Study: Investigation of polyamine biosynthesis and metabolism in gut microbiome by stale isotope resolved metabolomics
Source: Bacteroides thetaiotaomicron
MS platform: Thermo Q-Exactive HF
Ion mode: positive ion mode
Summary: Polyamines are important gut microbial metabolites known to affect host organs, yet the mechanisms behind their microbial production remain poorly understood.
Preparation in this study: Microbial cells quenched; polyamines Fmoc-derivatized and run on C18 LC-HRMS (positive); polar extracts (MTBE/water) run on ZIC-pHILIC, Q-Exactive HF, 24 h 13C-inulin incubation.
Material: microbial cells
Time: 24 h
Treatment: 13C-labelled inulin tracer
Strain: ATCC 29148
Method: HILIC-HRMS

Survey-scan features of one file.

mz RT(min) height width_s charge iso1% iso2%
297.2902 3.13 2.2e5 39 - - -
483.9810 3.13 2.2e5 4 - - -
104.0710 3.14 2.7e6 33 1 5 -
334.3104 3.14 6.7e5 62 1 33 -
347.3352 3.14 5.6e5 54 - - -
620.6171 3.14 5.1e5 44 - - -
521.9920 3.14 3.0e5 5 - - -
201.1235 3.14 2.2e5 33 - - -
362.7589 3.15 2.6e5 52 - - -
304.3119 3.19 2.9e5 47 - - -
84.0450 3.19 2.1e5 42 - - -
467.3845 3.20 3.2e5 43 - - -
677.6834 3.20 2.6e5 50 - - -
647.6447 3.24 2.5e5 30 - - -
461.3585 3.26 2.5e5 28 - - -
462.5404 3.27 2.1e5 10 - - -
120.0811 3.29 1.0e6 19 - - -
338.6945 3.30 2.2e5 8 - - -
413.3739 3.31 2.8e5 36 - - -
221.6716 3.33 2.0e5 21 - - -
337.9841 3.34 1.9e5 8 - - -
517.4212 3.36 3.1e5 27 - - -
403.2328 3.37 4.7e5 81 - - -
184.1698 3.40 2.2e5 47 - - -
169.0973 3.42 1.5e6 67 - - -
148.0969 3.42 2.1e5 25 - - -
248.2221 3.43 2.5e6 60 - - -
148.0605 3.43 1.6e6 42 - - -
237.1239 3.43 3.1e5 17 - - -
86.0970 3.44 1.8e6 22 - - -
504.4242 3.44 2.2e5 36 - - -
120.0810 3.45 1.3e6 7 - - -
469.4365 3.46 2.0e6 36 1 32 7
218.0848 3.47 2.3e5 33 - - -
120.0810 3.48 1.5e6 2 - - -
261.1235 3.48 8.4e5 63 - - -
249.2255 3.48 4.1e5 41 - - -
316.1872 3.48 2.3e5 19 - - -
141.0659 3.48 2.2e5 52 - - -
144.1020 3.55 2.9e5 34 - - -
